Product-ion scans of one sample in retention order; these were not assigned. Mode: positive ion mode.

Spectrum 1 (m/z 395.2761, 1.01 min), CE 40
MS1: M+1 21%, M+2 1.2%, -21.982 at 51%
ProductMz	relative abundance [%]
395.2757	100
84.0808	3
213.7638	3
58.0656	3

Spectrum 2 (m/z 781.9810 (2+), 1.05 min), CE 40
ProductMz	relative abundance [%]
781.9796	100
216.1226	32
202.1070	27
123.1169	19
159.0648	13
145.0496	11
674.9223	11
285.1801	9
1265.7598	8
298.1994	7
115.0392	7
533.3328	6
574.3680	6
284.1840	5
166.1577	5
485.2846	4
982.5830	4
675.4267	3
391.7424	3
227.1377	3
398.2694	3
228.1219	2
242.1393	2
284.6823	2
324.2161	2
1266.7576	2
432.7805	2
499.2974	2

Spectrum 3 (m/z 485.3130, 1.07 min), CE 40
ProductMz	relative abundance [%]
89.0601	100
71.0860	53
133.0855	52
102.0918	48
174.8677	41
57.0708	40
78.1016	39
85.9665	34
78.9285	33
56.0336	31

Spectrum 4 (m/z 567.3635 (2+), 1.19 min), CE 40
ProductMz	relative abundance [%]
567.3631	100
84.0813	54
202.1072	51
145.0492	28
123.1168	28
81.0705	27
526.3239	26
102.0917	10
285.1814	7
284.1855	7
526.8257	7
99.0444	5
324.2169	5
95.0858	5
284.6823	4
184.1331	4
79.0548	4
227.1387	4
485.2825	4
228.1225	3
367.2597	3
126.0553	3
101.0238	3
110.0968	3
85.0847	3
102.1279	3
166.1584	2
203.1105	2

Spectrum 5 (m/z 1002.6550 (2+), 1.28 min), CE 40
ProductMz	relative abundance [%]
184.0731	100
1002.6523	73
1902.2054	52
755.4928	23
496.3390	23
1903.1921	21
1901.1882	19
518.3199	19
1406.8821	17
262.9561	15
478.3295	14
198.0880	14
1405.8647	14
1508.9658	13
510.3552	12
459.2467	11
182.9901	9
330.0352	9
1509.9611	9
288.9702	8
497.3399	8
754.9899	8
519.3269	7
348.0427	7
386.0603	7
163.0146	7
280.9676	7
306.9821	7

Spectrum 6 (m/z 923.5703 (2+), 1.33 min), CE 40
ProductMz	relative abundance [%]
923.5626	100
216.1224	76
202.1071	56
145.0491	31
159.0646	27
298.2011	24
285.1805	20
817.0146	16
166.1588	15
674.9213	13
365.6096	10
543.6804	9
316.9632	9
203.1104	9
141.3560	9

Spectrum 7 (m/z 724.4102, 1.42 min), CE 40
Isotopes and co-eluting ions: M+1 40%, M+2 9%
ProductMz	relative abundance [%]
88.1125	100
88.0762	1

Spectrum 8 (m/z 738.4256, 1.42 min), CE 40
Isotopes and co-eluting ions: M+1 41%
ProductMz	relative abundance [%]
102.1280	100
85.1016	7
60.0816	6
57.0706	2

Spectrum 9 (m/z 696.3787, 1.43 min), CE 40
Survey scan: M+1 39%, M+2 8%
ProductMz	relative abundance [%]
60.0816	100
59.0612	17
637.3098	2
581.2383	1

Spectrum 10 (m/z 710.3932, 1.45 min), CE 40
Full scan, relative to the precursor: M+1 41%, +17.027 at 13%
ProductMz	relative abundance [%]
74.0970	100
57.0707	4
682.8721	2
539.2179	2
416.4081	2

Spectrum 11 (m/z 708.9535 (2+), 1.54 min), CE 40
ProductMz	relative abundance [%]
708.9530	100
202.1068	34
145.0495	17
667.9122	16
123.1171	16
285.1812	8
284.1857	6
102.0916	5
668.4203	5
99.0444	5
324.2161	4
367.2568	4
166.1588	3
284.6831	3
485.2843	3
567.3596	3
1024.6562	2
397.1856	2
110.0965	2
203.2713	2
227.1382	2
203.5891	2
228.1225	2
195.1423	2
307.0932	2
322.0754	2
139.5462	2
116.1507	2

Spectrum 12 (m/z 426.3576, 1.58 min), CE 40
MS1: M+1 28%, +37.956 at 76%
ProductMz	relative abundance [%]
85.0289	100
426.3556	65
60.0814	13
88.1124	5
81.0703	3
369.4068	3
55.0551	3
321.7651	3

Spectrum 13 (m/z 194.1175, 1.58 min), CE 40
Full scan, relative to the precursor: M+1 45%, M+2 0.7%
ProductMz	relative abundance [%]
194.1172	100
135.0439	86
58.0660	25
107.0494	19
176.1070	4
134.0965	3
124.0753	3
148.1114	3
105.0699	3

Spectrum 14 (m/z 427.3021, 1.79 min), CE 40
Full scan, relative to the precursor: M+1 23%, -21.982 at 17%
ProductMz	relative abundance [%]
427.3015	100
85.0289	14
396.7545	5
324.3253	5
64.0023	4
107.0711	4

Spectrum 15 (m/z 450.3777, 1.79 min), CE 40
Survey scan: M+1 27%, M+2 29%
ProductMz	relative abundance [%]
88.1124	100
60.0816	80
383.6506	48
277.0160	39
67.0799	39
74.9056	39
53.0287	37
68.9289	33

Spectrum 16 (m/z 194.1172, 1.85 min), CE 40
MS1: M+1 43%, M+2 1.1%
ProductMz	relative abundance [%]
194.1171	100
135.0438	85
58.0659	25
107.0493	16
148.1121	6
152.0703	4
109.9434	2
127.0672	2

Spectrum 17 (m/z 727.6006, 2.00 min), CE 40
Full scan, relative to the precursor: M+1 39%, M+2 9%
ProductMz	relative abundance [%]
59.0612	100
184.0728	6
86.0966	3
611.2324	2
542.5552	2
493.3496	2
124.9989	1
136.8961	1
549.3760	1
83.9525	1

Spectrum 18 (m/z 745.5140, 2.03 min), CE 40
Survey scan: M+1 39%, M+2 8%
ProductMz	relative abundance [%]
313.2039	100
415.2352	61
331.2154	39
295.1941	33
56.9656	20
387.2411	17
369.2310	16
69.0595	12
608.9242	7
177.8087	7
274.9833	6
357.0900	6
118.1338	5

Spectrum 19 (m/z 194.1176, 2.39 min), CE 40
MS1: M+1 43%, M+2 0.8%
ProductMz	relative abundance [%]
194.1171	100
135.0439	81
58.0660	24
107.0493	15
149.0595	5
134.0958	5
176.1068	4
105.0702	3
69.9516	3
152.0701	3
110.0310	2

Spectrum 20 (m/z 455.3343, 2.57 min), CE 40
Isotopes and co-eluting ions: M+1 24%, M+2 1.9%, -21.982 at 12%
ProductMz	relative abundance [%]
455.3322	100
102.1278	3
200.8890	3
203.2581	2
198.2069	2
115.8959	2
199.0292	2
188.2028	2
88.0142	2

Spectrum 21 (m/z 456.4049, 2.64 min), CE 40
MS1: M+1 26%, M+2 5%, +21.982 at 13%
ProductMz	relative abundance [%]
85.0289	100
456.4013	65
60.0816	10
88.1126	6
57.0342	4
71.0862	3
397.3284	3
327.3630	3
144.1020	2
201.9230	2
334.1023	2
57.0705	2
424.0486	2

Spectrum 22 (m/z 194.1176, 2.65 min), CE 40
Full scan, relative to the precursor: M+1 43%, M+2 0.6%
ProductMz	relative abundance [%]
194.1171	100
135.0439	81
58.0660	23
107.0495	20
149.0598	5
133.0644	4
152.0701	4
176.1069	4
134.0959	3
171.8578	2
159.1450	2

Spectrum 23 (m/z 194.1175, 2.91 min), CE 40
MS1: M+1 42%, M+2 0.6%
ProductMz	relative abundance [%]
194.1171	100
135.0438	86
58.0660	23
107.0491	16
149.0591	2
148.1117	2
152.0697	2

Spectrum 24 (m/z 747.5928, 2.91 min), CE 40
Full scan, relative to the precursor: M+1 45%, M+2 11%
ProductMz	relative abundance [%]
747.5908	100
481.3312	2
407.2951	2
221.1632	1
57.0423	1
270.2675	1
68.0671	1

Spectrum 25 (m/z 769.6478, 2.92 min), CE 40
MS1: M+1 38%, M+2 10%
ProductMz	relative abundance [%]
138.2169	100
123.7966	89
92.7779	78
69.3592	78
299.9422	77
143.3090	76
637.2393	76
88.7882	69
71.7080	68
192.7303	68
102.6942	66

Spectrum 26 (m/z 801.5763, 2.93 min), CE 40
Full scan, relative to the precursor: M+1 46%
ProductMz	relative abundance [%]
341.2353	100
443.2662	53
323.2243	44
359.2458	27
56.9656	19
397.2608	13
415.2706	10
681.5323	6
71.9525	5
663.5236	4
364.2521	4
383.2829	4
131.0014	3
68.9367	3
149.0119	3
112.9915	2
84.9602	2
323.2627	2
72.9604	2
489.3082	2
184.0741	2
98.9756	2
461.2815	2
177.0074	2
454.1675	1
230.1413	1
278.7523	1
596.1463	1

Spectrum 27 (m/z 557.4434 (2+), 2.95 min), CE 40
ProductMz	relative abundance [%]
378.2880	100
341.2356	23
378.7895	23
112.0283	18
149.0119	14
131.0015	12
323.2246	10
223.0483	9
245.1585	6
359.2458	6
95.0859	5
415.2739	4
81.0705	3
85.1018	3
109.1014	2
84.0155	2
342.2385	2
100.9913	1
97.1015	1
341.3008	1
83.0862	1

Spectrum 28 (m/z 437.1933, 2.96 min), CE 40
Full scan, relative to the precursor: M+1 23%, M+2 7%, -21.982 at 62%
ProductMz	relative abundance [%]
437.1915	100
98.3088	4
285.4754	4
384.6079	4
192.4258	4
93.1219	4
340.3704	4
66.3699	4
83.6533	4

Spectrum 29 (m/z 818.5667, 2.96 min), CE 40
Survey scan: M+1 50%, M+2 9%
ProductMz	relative abundance [%]
341.2354	100
460.2563	90
323.2242	34
359.2457	22
184.0736	16
397.2628	9
460.3180	7
341.2759	7
193.9966	6
478.2624	6
71.9530	5
607.1731	4
239.1689	4
402.8799	4
131.0020	4
328.3217	4
83.9066	4
86.0968	4
103.9356	4

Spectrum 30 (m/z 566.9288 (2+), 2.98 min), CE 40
ProductMz	relative abundance [%]
184.0726	100
1099.3646	97
104.1077	84
96.5808	77
461.1063	69
918.3460	67
322.1137	65
237.9532	63
81.6635	59
133.9449	59

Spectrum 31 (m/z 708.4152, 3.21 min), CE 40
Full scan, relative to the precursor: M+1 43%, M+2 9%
ProductMz	relative abundance [%]
88.1125	100

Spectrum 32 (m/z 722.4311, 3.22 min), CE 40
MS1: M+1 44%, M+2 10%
ProductMz	relative abundance [%]
102.1280	100
60.0816	8
85.1017	4

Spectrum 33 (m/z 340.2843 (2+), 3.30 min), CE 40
ProductMz	relative abundance [%]
340.2839	100
58.0660	66
283.2624	39
123.1169	31
258.1694	26
81.0704	25
102.0916	21
84.0813	12
57.0707	8
140.1432	8
397.3053	7
95.0858	6
212.1639	6
62.0609	6
67.0550	5
284.2658	4
540.4254	3
71.0862	3
380.2785	3
259.1731	2
79.0547	2
55.0550	2
69.0705	2
85.1016	2
128.1072	1
124.1203	1
83.0861	1
300.2894	1

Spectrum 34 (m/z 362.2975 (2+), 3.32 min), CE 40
ProductMz	relative abundance [%]
102.0917	100
362.2968	93
283.2622	34
123.1168	34
340.3198	26
81.0704	24
84.0813	16
302.1947	11
62.0608	9
540.4220	8
58.0661	7
128.1069	6
95.0859	6
57.0705	4
120.0887	4
119.0854	4
91.0545	4
284.2667	4
92.0577	3
67.0547	3
88.1123	3
341.3234	3
441.3329	3
234.1765	3
124.1204	2
71.0862	2
79.0548	2
103.0951	2

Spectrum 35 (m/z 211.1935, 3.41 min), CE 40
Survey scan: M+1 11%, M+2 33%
ProductMz	relative abundance [%]
88.1125	100
151.1121	5
147.1167	2
97.8723	2

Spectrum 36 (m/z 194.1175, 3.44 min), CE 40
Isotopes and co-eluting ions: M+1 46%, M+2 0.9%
ProductMz	relative abundance [%]
194.1170	100
135.0439	82
58.0660	21
107.0492	14
148.1112	8
176.1061	7
152.0701	5
149.0596	4
134.0961	3
69.9494	3
56.9157	3
91.0551	3

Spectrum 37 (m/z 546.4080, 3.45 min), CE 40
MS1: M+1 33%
ProductMz	relative abundance [%]
88.1126	100
102.1286	4
89.0603	4
375.3322	4
450.1573	3
254.3024	3
528.0930	3
191.1715	3
60.9591	3

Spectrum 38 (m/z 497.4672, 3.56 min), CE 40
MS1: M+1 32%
ProductMz	relative abundance [%]
88.1126	100

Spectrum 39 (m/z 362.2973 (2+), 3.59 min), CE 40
ProductMz	relative abundance [%]
362.2970	100
312.2522	51
283.2622	41
202.1070	30
102.0917	27
340.3201	26
81.0706	19
123.1171	17
57.0708	17
58.0660	16
85.0654	16
84.0814	15
145.0492	12
140.1431	9
292.2365	9
334.2644	8
119.0856	7
120.0890	7
67.0549	6
95.0860	6
91.0546	6
312.7550	6
60.0815	6
92.0580	5
302.1967	5
583.4689	5
62.0607	4
88.1126	4

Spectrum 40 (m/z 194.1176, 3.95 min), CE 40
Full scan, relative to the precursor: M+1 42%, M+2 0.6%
ProductMz	relative abundance [%]
194.1171	100
135.0439	85
58.0659	19
107.0492	12
148.1119	6
176.1061	5
57.9241	3
122.0956	3

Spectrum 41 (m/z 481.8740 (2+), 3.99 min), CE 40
ProductMz	relative abundance [%]
481.8723	100
283.2622	28
102.0916	27
202.1069	26
340.3201	26
123.1169	25
81.0704	24
84.0813	19
140.1432	14
145.0494	13
541.3467	10
95.0858	5
67.0550	5
258.1698	5
341.2425	3
341.3234	3
283.1735	3
823.5992	3
353.7530	2
284.1858	2
79.0548	2
99.0443	2
284.2661	2
128.1066	2
171.1252	2
89.0600	2
83.0860	2
228.1221	2

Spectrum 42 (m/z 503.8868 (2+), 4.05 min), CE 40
ProductMz	relative abundance [%]
102.0917	100
503.8854	70
283.2624	25
340.3199	24
84.0813	22
81.0705	21
123.1168	21
202.1074	16
823.6023	8
145.0494	7
585.3703	7
128.1069	5
88.1124	5
284.1846	4
341.3235	3
95.0858	3
102.1280	2
99.0441	2
79.0546	2
166.1582	2
103.0947	2
234.1777	2
71.0860	1
324.2149	1
280.2893	1
91.3377	1
189.6108	1

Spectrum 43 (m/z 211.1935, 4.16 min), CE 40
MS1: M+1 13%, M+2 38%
ProductMz	relative abundance [%]
88.1126	100
151.1118	4
183.8255	2
170.8046	2
171.0293	2

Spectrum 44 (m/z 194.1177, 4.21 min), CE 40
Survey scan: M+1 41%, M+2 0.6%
ProductMz	relative abundance [%]
194.1173	100
135.0439	85
58.0661	24
107.0497	16
148.1117	6
149.0598	6
152.0708	6
134.0960	5
176.1073	4
69.0837	3
75.9664	3

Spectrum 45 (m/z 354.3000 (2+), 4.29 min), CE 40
ProductMz	relative abundance [%]
354.2993	100
58.0660	62
311.2935	29
123.1168	26
258.1694	26
81.0704	23
103.0756	23
102.0916	19
368.3511	16
84.0813	9
140.1430	9
57.0708	8
397.3025	8
59.0499	6
62.0609	5
95.0858	5
67.0548	5
212.1641	3
380.2784	3
96.5806	3
87.0448	2
568.4525	2
69.0705	2
71.0863	2
55.0550	2
312.2979	2
88.1124	2
83.0860	2

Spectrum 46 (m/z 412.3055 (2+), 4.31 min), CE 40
ProductMz	relative abundance [%]
412.3043	100
202.1071	45
145.0492	33
283.2629	31
102.0917	30
123.1168	29
340.3197	27
81.0704	23
84.0814	19
68.6692	13
540.4205	10
402.2130	9
88.1125	9
95.0858	7
718.0036	5
102.1283	5
67.0550	5
99.0447	5
441.8130	4
284.1861	4
173.5865	4
86.8582	4
71.0861	4
213.5419	4
134.2664	3
278.4164	3
63.1450	3
64.1908	3

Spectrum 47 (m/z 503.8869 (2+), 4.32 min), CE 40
ProductMz	relative abundance [%]
503.8852	100
340.3199	23
84.0813	23
102.0916	23
283.2624	22
202.1070	18
123.1169	17
81.0704	16
145.0493	9
453.8406	9
585.3732	8
184.1693	8
284.1850	6
285.1808	3
95.0860	3
85.0654	3
128.1069	3
341.3228	2
227.1384	2
485.2880	2
353.2902	2
284.2660	2
166.1588	2
245.1501	2
586.3741	2
228.1225	2
99.0443	2
454.3431	2

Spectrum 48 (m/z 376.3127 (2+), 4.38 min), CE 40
ProductMz	relative abundance [%]
376.3126	100
102.0916	100
123.1168	35
81.0705	28
311.2936	27
368.3518	27
84.0813	17
302.1949	14
62.0610	9
568.4561	6
57.0706	6
58.0658	6
128.1072	5
95.0859	5
88.1123	4
60.0814	4
67.0549	3
441.3304	3
79.0548	3
312.2967	3
369.3533	3
85.0652	2
69.0706	2
530.1791	2
71.0860	2
234.1763	2
70.4308	2
442.2814	2

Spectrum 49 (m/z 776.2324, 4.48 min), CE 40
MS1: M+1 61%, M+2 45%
ProductMz	relative abundance [%]
355.0679	100
91.0579	97
73.0475	94
225.0427	56
299.0611	51
285.0086	49
429.0877	35
268.9785	34
371.1017	34
184.0725	31
283.0302	27
266.9979	26
149.0447	23
359.0296	21
281.0500	19
223.0639	19
167.0553	15
705.4187	14
403.7137	12
206.8738	11
111.8692	11

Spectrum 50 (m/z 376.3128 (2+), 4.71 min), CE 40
ProductMz	relative abundance [%]
376.3125	100
326.2683	41
311.2935	35
102.0915	33
368.3520	25
202.1070	24
123.1169	20
81.0705	20
57.0707	19
58.0660	17
145.0492	15
85.0654	15
84.0810	14
326.7695	12
302.1956	8
67.0549	8
96.5881	7
60.0814	7
140.1432	6
62.0607	5
611.4951	4
324.2170	4
306.2539	4
95.0861	4
441.3264	4
71.0862	4
88.1125	4
312.2982	3

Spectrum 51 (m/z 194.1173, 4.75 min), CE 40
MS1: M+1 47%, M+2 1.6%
ProductMz	relative abundance [%]
194.1173	100
135.0439	85
58.0659	25
107.0492	13
148.1117	7
149.0588	6
152.0704	5
176.1070	5
124.0757	4
82.9584	3
133.0647	3
57.0495	3
108.0708	3

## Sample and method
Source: Mus musculus
Acquired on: Thermo Q Exactive Plus Orbitrap
This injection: genotype: Fgf21 floxed control (wild type); treatment: transverse aortic constriction; material: heart; time: 3 days post-surgery; method: positive ion mode, reversed phase C18; sample source: Heart
Data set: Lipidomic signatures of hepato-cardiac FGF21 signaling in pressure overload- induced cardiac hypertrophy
